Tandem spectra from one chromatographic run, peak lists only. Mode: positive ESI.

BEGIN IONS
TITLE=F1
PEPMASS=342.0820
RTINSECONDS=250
105.029 80
106.032 6
149.057 100
150.060 12
196.951 7
212.982 7
220.987 6
238.999 14
265.014 23
281.030 6
283.026 74
284.029 8
340.118 7
342.082 13
END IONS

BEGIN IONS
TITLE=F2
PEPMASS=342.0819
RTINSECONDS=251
105.030 92
106.034 5
149.057 100
150.061 8
163.074 9
182.970 8
194.973 6
238.999 19
265.014 25
281.034 9
283.026 100
284.028 19
340.116 8
342.080 17
END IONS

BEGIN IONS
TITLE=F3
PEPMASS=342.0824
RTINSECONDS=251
105.030 78
106.035 4
149.057 100
150.059 9
163.076 6
200.983 5
220.992 6
239.001 11
265.016 18
283.025 66
284.031 12
285.030 4
340.114 7
342.083 23
END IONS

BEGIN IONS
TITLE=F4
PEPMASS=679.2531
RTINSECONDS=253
219.119 6
227.149 6
281.147 6
337.105 57
338.117 11
339.108 7
363.126 15
365.137 100
365.234 6
366.139 42
521.120 6
676.419 6
677.393 9
677.445 8
END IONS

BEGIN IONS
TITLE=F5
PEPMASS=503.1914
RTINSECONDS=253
105.030 10
149.057 100
150.063 12
151.066 7
193.085 16
194.086 9
272.828 4
293.104 7
294.121 4
337.129 13
347.147 4
348.172 5
486.353 4
501.325 6
END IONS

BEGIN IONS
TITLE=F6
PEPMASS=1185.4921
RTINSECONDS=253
135.076 4
288.183 3
635.090 3
705.370 3
775.666 3
837.991 4
982.788 3
1033.690 3
1049.658 3
1125.452 6
1126.469 3
1128.051 3
1174.037 4
1185.494 100
END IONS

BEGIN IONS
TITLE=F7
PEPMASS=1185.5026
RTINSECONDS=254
247.144 3
443.250 3
761.205 2
765.367 3
910.055 3
918.095 3
945.406 3
1005.423 3
1065.466 4
1066.465 2
1125.468 6
1126.024 3
1126.480 5
1185.493 100
END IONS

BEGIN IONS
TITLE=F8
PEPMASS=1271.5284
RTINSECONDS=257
211.069 5
219.118 4
488.124 5
705.377 4
1031.424 4
1031.461 4
1073.772 4
1151.485 7
1152.500 5
1157.688 4
1211.478 11
1212.520 6
1246.731 4
1271.534 100
END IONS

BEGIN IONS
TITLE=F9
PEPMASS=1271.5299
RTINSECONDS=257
315.200 3
341.170 2
829.387 2
972.440 3
1032.519 3
1091.452 4
1094.687 3
1151.491 4
1172.100 5
1193.067 3
1211.481 3
1211.526 8
1212.515 5
1271.530 100
END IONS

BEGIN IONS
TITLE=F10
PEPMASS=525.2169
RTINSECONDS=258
89.055 5
102.059 5
123.114 7
223.038 5
251.123 5
261.107 7
303.249 7
305.098 12
364.726 7
410.129 7
507.770 5
523.152 12
523.298 7
525.209 100
END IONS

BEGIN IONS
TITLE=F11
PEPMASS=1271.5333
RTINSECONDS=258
470.194 4
650.666 4
709.370 6
745.444 4
781.092 4
814.682 6
944.866 5
951.094 5
1151.481 6
1211.252 6
1211.507 6
1212.519 6
1247.067 5
1271.521 100
END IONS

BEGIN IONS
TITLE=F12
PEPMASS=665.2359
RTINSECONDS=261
144.072 3
304.205 2
335.141 2
337.103 84
338.103 20
349.216 2
351.120 100
351.817 3
352.122 30
353.129 4
357.139 2
553.555 3
662.493 2
663.433 8
END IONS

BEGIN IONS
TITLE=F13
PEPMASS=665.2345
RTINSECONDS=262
149.056 2
175.097 3
309.096 2
335.115 3
337.103 84
338.113 10
351.118 100
351.194 3
352.118 12
353.117 6
456.705 3
650.366 3
663.352 7
663.440 12
END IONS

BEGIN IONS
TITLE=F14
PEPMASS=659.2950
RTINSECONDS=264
155.085 7
287.097 8
313.284 6
335.222 6
337.106 33
343.223 87
344.224 10
345.177 100
346.184 23
347.183 6
595.664 6
606.004 7
623.322 6
657.234 6
END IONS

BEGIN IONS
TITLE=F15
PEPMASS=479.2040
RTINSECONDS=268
131.067 10
145.073 10
223.135 11
233.099 11
253.149 8
281.246 8
308.288 9
327.205 10
339.284 16
340.293 14
342.299 10
462.290 10
477.252 10
479.206 100
END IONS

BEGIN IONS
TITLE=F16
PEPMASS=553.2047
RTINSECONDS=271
85.097 1
89.056 2
133.083 2
149.058 3
332.882 2
333.096 6
431.167 1
550.071 2
550.316 6
550.396 2
551.324 23
551.564 14
551.660 7
553.204 100
END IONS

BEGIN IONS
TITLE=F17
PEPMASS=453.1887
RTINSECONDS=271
80.049 4
102.052 4
145.118 4
146.128 4
161.093 4
245.072 4
303.056 5
340.244 4
355.128 4
358.250 4
366.103 4
418.258 4
450.988 7
453.189 100
END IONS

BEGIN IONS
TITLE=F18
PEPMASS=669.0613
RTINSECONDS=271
89.059 7
133.085 16
166.086 8
177.109 8
188.104 7
210.114 9
221.137 9
276.150 6
355.230 7
365.122 8
666.714 10
667.079 7
667.411 17
669.058 100
END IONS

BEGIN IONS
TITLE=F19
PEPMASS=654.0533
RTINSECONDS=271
89.055 5
133.082 7
144.073 4
177.109 5
335.159 8
337.105 74
338.110 27
353.175 10
633.305 4
647.055 4
652.042 12
652.327 5
652.386 18
654.051 100
END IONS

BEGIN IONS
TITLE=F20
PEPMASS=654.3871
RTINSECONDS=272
89.055 4
133.083 9
144.074 5
177.110 6
188.103 4
337.104 12
353.178 7
354.180 5
365.132 4
651.329 7
652.047 10
652.397 16
652.732 14
654.385 100
END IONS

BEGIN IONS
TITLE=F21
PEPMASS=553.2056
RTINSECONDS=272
133.081 2
177.107 3
333.089 5
334.099 2
365.139 2
388.306 6
389.309 3
431.170 4
549.986 2
550.325 2
551.322 29
551.567 3
551.657 14
553.204 100
END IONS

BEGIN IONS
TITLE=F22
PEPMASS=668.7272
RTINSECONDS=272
133.084 8
144.074 3
165.088 3
177.108 4
188.101 4
199.125 2
221.128 3
232.129 3
365.136 2
366.144 4
367.152 2
666.724 5
667.072 13
668.725 100
END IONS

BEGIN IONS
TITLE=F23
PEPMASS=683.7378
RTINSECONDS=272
166.088 6
177.112 9
337.107 22
338.110 16
339.109 10
365.134 37
366.137 43
367.135 9
680.356 8
680.466 7
681.372 7
681.733 11
682.073 16
683.737 100
END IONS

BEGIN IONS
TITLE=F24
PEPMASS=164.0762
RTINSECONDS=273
105.030 100
106.032 13
164.076 39
END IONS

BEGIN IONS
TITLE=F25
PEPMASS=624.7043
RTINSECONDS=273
89.056 2
133.083 2
540.007 5
622.028 100
622.695 3
623.029 21
624.699 19
END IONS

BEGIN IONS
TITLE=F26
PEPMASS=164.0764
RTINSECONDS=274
105.029 100
106.033 9
164.077 32
END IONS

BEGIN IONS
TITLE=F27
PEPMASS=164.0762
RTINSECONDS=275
105.030 100
106.034 8
164.077 39
END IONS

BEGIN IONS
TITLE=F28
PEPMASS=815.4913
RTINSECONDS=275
87.040 2
89.056 2
133.083 3
175.093 2
177.111 3
221.139 2
247.204 1
265.166 1
287.177 2
291.231 4
812.477 8
813.010 8
813.512 8
815.487 100
END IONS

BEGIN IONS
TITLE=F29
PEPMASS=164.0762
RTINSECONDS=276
91.050 3
105.030 100
106.033 12
164.077 41
END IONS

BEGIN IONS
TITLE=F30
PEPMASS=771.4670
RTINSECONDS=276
89.055 3
133.082 6
166.088 2
177.109 3
199.124 2
221.137 4
243.148 2
265.164 2
291.230 3
427.111 2
768.450 7
768.974 12
769.479 9
771.461 100
END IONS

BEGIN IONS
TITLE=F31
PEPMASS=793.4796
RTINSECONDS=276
87.038 2
89.056 2
133.083 5
155.096 2
177.109 4
221.138 2
243.149 2
291.233 3
309.188 2
760.473 2
790.466 5
790.984 11
791.497 9
793.474 100
END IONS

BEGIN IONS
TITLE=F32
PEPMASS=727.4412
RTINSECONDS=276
89.055 4
133.081 5
155.098 1
177.110 6
199.124 2
221.137 4
243.150 2
247.205 2
265.163 2
291.232 3
724.423 3
724.954 10
725.457 8
727.434 100
END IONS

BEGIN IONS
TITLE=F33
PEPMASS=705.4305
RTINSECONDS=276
365.136 100
366.139 20
705.421 13
END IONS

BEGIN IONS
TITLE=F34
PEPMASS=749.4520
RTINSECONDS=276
87.040 1
89.055 3
133.082 4
175.095 1
177.110 3
199.123 2
221.138 4
247.207 2
265.164 2
291.230 4
746.437 3
746.967 11
747.471 8
749.448 100
END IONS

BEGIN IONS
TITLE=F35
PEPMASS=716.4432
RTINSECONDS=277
89.055 70
133.083 100
144.075 35
166.089 47
177.111 62
188.101 42
232.128 59
254.141 36
291.231 40
355.231 43
451.234 35
713.407 79
713.905 80
716.441 74
END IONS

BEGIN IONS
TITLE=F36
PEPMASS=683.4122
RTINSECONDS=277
89.055 2
133.083 5
177.109 4
199.124 2
221.136 2
243.151 2
265.162 2
291.234 2
365.135 2
366.141 3
680.402 2
680.927 9
681.429 7
683.408 100
END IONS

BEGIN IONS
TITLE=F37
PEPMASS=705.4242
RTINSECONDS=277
89.055 2
133.082 5
177.110 4
365.136 98
366.139 18
702.414 4
702.939 8
703.441 7
705.422 100
END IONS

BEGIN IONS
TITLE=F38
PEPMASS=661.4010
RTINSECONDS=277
89.055 3
133.082 5
165.088 1
177.109 5
221.138 2
243.151 1
265.164 1
291.230 2
365.135 4
650.406 1
658.382 3
658.914 6
659.414 5
661.395 100
END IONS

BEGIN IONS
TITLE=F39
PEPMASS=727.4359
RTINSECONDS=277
89.055 2
127.145 1
133.083 3
166.087 1
177.110 3
221.136 2
247.204 2
291.231 3
716.448 1
716.947 1
724.426 2
724.954 9
725.456 7
727.435 100
END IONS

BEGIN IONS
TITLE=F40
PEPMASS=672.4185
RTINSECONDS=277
89.054 48
133.083 100
144.075 39
166.089 68
210.114 32
254.141 29
291.231 43
355.227 34
407.208 33
451.227 33
669.380 74
669.883 41
670.385 38
672.414 40
END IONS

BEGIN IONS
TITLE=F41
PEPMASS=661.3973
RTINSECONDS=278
89.055 2
133.083 4
177.111 3
221.136 2
243.149 1
247.203 1
291.234 1
365.137 2
650.403 1
650.907 1
658.389 3
658.918 7
659.417 7
661.396 100
END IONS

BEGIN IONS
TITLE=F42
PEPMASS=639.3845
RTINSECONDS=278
89.055 2
121.062 1
133.083 5
144.074 1
177.110 3
199.124 1
210.116 1
221.137 2
291.229 1
628.388 1
636.372 3
636.899 5
637.400 4
639.382 100
END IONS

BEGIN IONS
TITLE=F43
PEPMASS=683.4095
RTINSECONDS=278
89.055 2
133.082 3
177.109 2
221.137 1
265.162 2
291.231 1
337.102 1
365.137 2
366.141 2
672.420 1
680.400 3
680.926 6
681.433 4
683.408 100
END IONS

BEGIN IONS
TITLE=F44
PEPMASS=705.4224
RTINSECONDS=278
89.055 3
124.078 1
133.083 5
199.123 1
243.148 3
247.204 2
291.235 1
311.197 2
365.132 8
366.139 4
702.417 3
702.941 7
703.446 7
705.421 100
END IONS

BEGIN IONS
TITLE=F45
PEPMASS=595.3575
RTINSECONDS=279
89.055 2
133.083 5
155.098 2
165.089 1
177.111 2
199.125 2
221.138 2
247.200 1
584.354 1
584.867 1
592.347 3
592.876 4
593.377 3
595.355 100
END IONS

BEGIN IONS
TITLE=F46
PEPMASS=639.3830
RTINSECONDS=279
89.054 2
121.061 1
133.082 3
177.109 4
199.124 2
221.137 2
247.203 2
265.156 1
291.228 2
628.390 1
636.370 2
636.905 5
637.402 6
639.383 100
END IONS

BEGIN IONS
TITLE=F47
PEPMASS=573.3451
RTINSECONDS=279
89.056 2
124.077 1
133.083 5
165.089 2
177.110 2
199.127 1
221.137 2
247.205 1
291.231 1
570.332 2
570.669 2
570.847 3
571.363 3
573.343 100
END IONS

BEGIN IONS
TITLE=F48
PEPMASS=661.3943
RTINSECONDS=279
133.083 6
177.110 3
199.121 2
221.136 2
247.205 2
265.168 2
291.233 2
365.136 2
650.902 2
658.389 4
658.915 7
659.048 2
659.421 5
661.395 100
END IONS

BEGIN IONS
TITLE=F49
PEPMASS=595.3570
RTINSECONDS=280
89.055 2
133.083 2
147.076 1
155.098 2
166.086 1
177.109 2
199.123 1
221.139 1
247.206 1
291.228 1
592.339 2
592.857 2
593.383 4
595.355 100
END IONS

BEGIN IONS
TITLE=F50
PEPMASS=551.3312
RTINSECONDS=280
85.097 1
87.040 1
89.056 2
121.059 1
133.083 3
177.109 4
199.122 1
221.137 2
291.230 2
451.229 1
548.322 2
548.825 2
549.348 1
551.329 100
END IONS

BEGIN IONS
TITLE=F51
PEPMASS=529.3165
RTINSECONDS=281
89.056 2
133.081 3
165.088 2
177.112 3
183.171 2
201.177 1
209.113 1
221.139 1
526.309 3
526.653 1
526.811 2
526.975 2
527.325 3
529.316 100
END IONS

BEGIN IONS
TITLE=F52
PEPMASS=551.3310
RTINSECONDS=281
89.057 2
121.060 2
133.083 2
144.071 1
155.095 1
165.090 1
166.087 1
177.109 2
199.121 2
221.135 1
548.313 2
548.823 2
549.349 2
551.329 100
END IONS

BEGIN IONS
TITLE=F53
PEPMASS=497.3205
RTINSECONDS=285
89.054 5
102.064 1
113.128 1
117.088 1
133.083 6
177.107 3
221.139 1
327.201 2
486.826 1
494.316 1
494.817 2
495.328 2
495.390 3
497.319 100
END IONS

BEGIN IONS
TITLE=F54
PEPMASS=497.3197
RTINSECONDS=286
89.055 5
99.115 1
133.083 5
155.096 1
175.095 1
177.110 4
210.114 1
221.139 1
327.203 2
494.310 2
494.814 2
495.325 2
495.390 2
497.318 100
END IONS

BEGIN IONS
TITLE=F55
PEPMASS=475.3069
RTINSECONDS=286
133.083 3
472.298 2
473.344 100
475.306 76
END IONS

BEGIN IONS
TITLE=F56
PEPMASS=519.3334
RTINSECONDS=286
89.056 3
133.084 3
177.110 2
516.323 2
517.372 100
519.332 80
END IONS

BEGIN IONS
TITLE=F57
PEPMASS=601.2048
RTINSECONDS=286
85.098 1
143.103 2
233.076 4
247.240 1
265.251 2
283.265 6
284.268 2
381.092 5
382.096 2
409.121 1
479.167 4
583.440 1
598.392 2
601.204 100
END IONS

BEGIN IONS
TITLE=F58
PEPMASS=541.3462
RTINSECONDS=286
89.055 3
113.129 3
133.081 6
161.113 2
177.112 4
210.116 2
221.137 2
371.230 2
440.255 2
538.329 3
538.861 2
539.357 4
539.417 4
541.345 100
END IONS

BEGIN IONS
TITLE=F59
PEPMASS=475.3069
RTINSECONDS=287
85.096 2
89.054 2
133.083 2
177.110 2
373.215 2
472.296 3
472.797 3
473.345 71
475.306 100
END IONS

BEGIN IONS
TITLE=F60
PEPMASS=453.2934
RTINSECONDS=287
85.097 2
89.053 3
113.129 2
133.082 3
177.108 3
210.110 1
221.136 1
283.174 3
351.203 1
450.281 2
450.789 2
451.301 1
451.351 1
453.292 100
END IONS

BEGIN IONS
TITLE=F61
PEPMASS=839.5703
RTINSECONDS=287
835.609 1
836.616 1
837.972 1
839.570 100
END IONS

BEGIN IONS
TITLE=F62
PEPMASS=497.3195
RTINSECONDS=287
85.096 1
89.055 3
102.065 1
133.084 3
144.073 1
155.097 2
177.110 3
283.176 1
395.227 2
494.306 3
494.807 3
495.313 2
495.368 1
497.320 100
END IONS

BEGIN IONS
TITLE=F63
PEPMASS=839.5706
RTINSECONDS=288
835.623 1
836.618 1
839.570 100
END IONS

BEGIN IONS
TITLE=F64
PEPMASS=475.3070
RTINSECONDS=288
85.097 1
89.054 2
99.111 1
102.064 1
133.082 3
166.089 1
177.109 3
199.125 1
221.137 1
464.311 1
472.301 3
472.799 3
473.345 39
475.306 100
END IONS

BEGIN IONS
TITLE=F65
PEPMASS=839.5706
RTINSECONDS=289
835.613 1
836.634 1
839.571 100
END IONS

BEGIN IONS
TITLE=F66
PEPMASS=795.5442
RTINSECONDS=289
791.593 1
795.544 100
END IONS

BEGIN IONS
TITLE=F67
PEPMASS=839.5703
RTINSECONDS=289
835.621 1
836.600 1
839.570 100
END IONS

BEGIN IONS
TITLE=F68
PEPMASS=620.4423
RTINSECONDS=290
540.008 3
620.442 100
END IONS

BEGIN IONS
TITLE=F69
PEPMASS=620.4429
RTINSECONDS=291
540.005 3
620.443 100
END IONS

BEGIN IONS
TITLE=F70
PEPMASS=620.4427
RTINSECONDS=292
540.006 2
620.442 100
END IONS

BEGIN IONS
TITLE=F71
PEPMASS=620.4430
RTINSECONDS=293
321.238 3
540.003 3
558.016 2
620.442 100
END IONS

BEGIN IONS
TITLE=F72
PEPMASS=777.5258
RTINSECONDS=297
333.101 3
343.163 4
355.231 3
355.281 78
356.286 20
357.290 2
389.166 5
445.233 100
446.235 29
447.232 2
END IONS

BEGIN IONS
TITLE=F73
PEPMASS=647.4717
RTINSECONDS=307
152.996 7
171.103 6
218.109 6
220.209 5
337.103 74
337.148 6
419.177 5
512.774 6
531.359 5
644.011 7
644.620 5
645.411 11
645.446 17
647.472 100
END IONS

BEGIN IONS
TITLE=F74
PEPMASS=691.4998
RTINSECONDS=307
163.067 3
317.244 4
321.242 4
336.143 4
337.104 12
338.108 7
340.115 4
453.272 6
631.422 12
688.330 4
688.490 6
689.417 4
689.481 9
691.496 100
END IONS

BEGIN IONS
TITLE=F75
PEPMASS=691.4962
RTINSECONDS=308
281.250 3
287.286 3
337.127 5
338.103 5
361.281 4
379.131 4
451.270 4
462.304 3
549.333 3
687.471 5
688.474 4
689.419 5
689.934 6
691.498 100
END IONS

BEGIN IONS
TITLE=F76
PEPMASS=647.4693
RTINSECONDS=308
196.131 3
305.283 2
337.106 43
338.109 4
444.216 2
457.359 3
489.373 4
544.684 3
585.352 3
644.695 3
645.356 4
645.417 5
645.477 3
647.470 100
END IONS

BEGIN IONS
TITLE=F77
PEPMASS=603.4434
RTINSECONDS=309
99.081 3
168.101 2
205.026 2
261.106 2
337.110 2
371.122 2
468.224 2
480.401 2
523.125 2
587.727 3
601.351 4
601.386 6
601.426 4
603.445 100
END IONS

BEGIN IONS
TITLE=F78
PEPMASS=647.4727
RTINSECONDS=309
118.081 2
204.172 2
250.096 3
321.234 2
337.104 31
338.104 5
338.957 2
466.329 2
494.348 2
494.826 2
500.259 2
631.185 2
644.446 2
647.471 100
END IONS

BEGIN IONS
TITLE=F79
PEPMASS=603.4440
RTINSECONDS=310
117.086 2
127.110 2
191.109 2
332.298 2
333.224 2
346.158 2
365.132 2
471.318 2
600.361 2
600.407 2
600.728 2
601.012 2
601.427 6
603.443 100
END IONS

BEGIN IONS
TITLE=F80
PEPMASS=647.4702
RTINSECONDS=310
134.088 2
246.001 3
261.214 2
337.103 25
338.103 7
346.225 2
447.289 2
644.444 4
645.018 3
645.435 5
645.580 2
645.886 2
645.937 3
647.471 100
END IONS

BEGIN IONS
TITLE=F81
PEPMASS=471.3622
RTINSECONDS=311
141.024 4
200.149 4
210.114 4
225.153 4
244.168 4
253.244 4
327.277 3
349.183 3
383.050 3
383.335 3
396.916 3
431.340 4
469.332 13
471.365 100
END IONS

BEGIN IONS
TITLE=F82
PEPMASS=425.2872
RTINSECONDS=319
85.059 3
110.100 3
133.100 3
195.098 3
196.040 3
225.136 3
315.119 3
333.141 3
349.186 3
407.205 3
411.356 3
423.199 4
423.277 3
425.288 100
END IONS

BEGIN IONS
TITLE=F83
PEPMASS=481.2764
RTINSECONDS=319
135.081 6
186.130 5
225.175 5
284.170 6
327.193 6
341.317 7
380.217 6
422.198 6
425.338 18
443.350 42
461.359 15
479.251 6
479.348 23
481.279 100
END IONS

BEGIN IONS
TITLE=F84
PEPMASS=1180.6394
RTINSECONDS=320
183.075 3
261.217 3
445.323 3
518.284 4
601.189 3
601.311 100
602.317 26
603.315 10
623.857 4
913.178 5
934.070 4
947.985 4
1128.604 4
1138.627 5
END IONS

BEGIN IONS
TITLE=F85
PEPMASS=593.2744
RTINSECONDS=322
89.057 6
139.110 6
191.124 6
223.086 8
262.708 8
277.186 8
421.968 6
425.315 7
547.790 7
575.490 7
590.308 12
590.476 8
591.431 6
593.276 100
END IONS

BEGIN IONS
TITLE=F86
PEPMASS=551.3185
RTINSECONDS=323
223.057 3
223.177 4
337.101 4
437.295 3
449.251 3
477.229 4
478.239 4
487.893 3
491.327 3
496.835 3
548.525 5
549.302 8
549.345 5
551.321 100
END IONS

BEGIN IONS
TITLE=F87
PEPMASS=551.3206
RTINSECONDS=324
133.082 2
223.074 2
229.146 2
265.158 2
322.319 2
424.149 2
449.261 2
451.266 3
477.247 7
477.315 2
532.367 2
549.307 11
549.373 4
551.319 100
END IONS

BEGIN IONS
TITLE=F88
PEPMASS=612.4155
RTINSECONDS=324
286.243 6
366.132 6
378.206 5
389.163 5
393.356 5
394.065 7
400.204 6
411.361 6
412.365 8
443.167 6
551.273 6
609.403 10
610.348 7
612.410 100
END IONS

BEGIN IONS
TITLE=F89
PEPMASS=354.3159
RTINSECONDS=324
89.038 9
95.011 14
131.085 20
143.080 19
155.117 10
167.107 12
174.129 9
219.949 10
223.164 11
313.290 15
314.322 11
331.306 100
332.307 15
350.309 10
END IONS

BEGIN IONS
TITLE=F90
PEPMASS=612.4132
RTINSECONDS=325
83.080 3
165.092 3
203.006 6
429.363 6
522.409 3
528.290 3
552.334 3
596.466 3
609.346 5
609.480 3
610.349 3
610.449 5
610.581 3
612.412 100
END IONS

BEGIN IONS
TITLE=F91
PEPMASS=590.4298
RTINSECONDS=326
99.077 8
117.087 12
137.105 29
166.122 18
175.128 21
176.136 10
233.174 10
273.187 13
334.230 10
349.103 9
408.810 9
587.416 100
588.373 11
588.412 47
END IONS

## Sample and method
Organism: Homo sapiens
MS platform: maXis
Clinical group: healthy
Material: feces
Dataset: DrugMetabolism
Accession: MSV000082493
